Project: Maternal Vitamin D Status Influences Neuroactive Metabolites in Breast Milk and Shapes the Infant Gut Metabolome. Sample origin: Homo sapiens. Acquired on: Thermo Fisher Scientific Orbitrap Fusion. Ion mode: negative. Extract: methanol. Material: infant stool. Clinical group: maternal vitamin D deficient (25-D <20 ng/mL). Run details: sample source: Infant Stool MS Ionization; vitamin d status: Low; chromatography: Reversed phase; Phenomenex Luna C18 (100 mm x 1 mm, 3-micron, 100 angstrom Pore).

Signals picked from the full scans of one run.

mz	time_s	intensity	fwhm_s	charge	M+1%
117.0192	743	5.2e4	2	1	8
112.9855	744	6.0e4	5	-	-
431.2219	744	8.4e4	8	1	19
121.0294	744	3.8e4	6	-	-
341.1172	744	3.5e4	8	1	18
239.9030	744	2.6e4	108	-	-
309.1190	744	2.2e4	9	-	-
311.0706	745	3.8e4	8	-	-
117.0556	745	3.5e4	42	-	-
101.9409	745	2.0e4	240	-	-
138.0560	745	1.8e4	9	-	-
145.0506	746	6.3e4	8	-	-
117.9286	747	4.6e4	2	-	-
485.1876	747	3.5e4	9	-	-
121.0294	747	3.5e4	2	-	-
147.0121	747	2.0e4	22	-	-
339.1656	748	2.7e4	8	-	-
469.7811	748	2.1e4	70	-	-
202.0715	748	1.7e4	6	-	-
211.0612	748	1.7e4	8	-	-
117.0192	749	5.5e4	5	-	-
117.9286	749	4.5e4	4	-	-
161.0819	749	2.4e4	8	-	-
423.2247	749	1.7e4	16	-	-
112.9855	750	5.7e4	5	-	-
455.1670	750	1.7e4	8	-	-
117.0192	750	5.6e4	2	-	-
309.8562	750	3.1e4	91	-	-
332.1249	750	2.8e4	7	-	-
121.0294	751	3.6e4	14	-	-
363.1193	752	3.5e4	9	1	20
350.8579	752	2.3e4	101	-	-
375.1306	752	2.1e4	8	-	-
145.0506	752	5.8e4	4	-	-
421.1363	752	4.7e4	9	1	21
112.9855	754	6.0e4	5	-	-
137.0244	754	2.7e4	11	-	-
420.8408	754	2.1e4	88	-	-
284.0598	754	1.8e4	9	-	-
179.0350	755	3.6e4	22	-	-
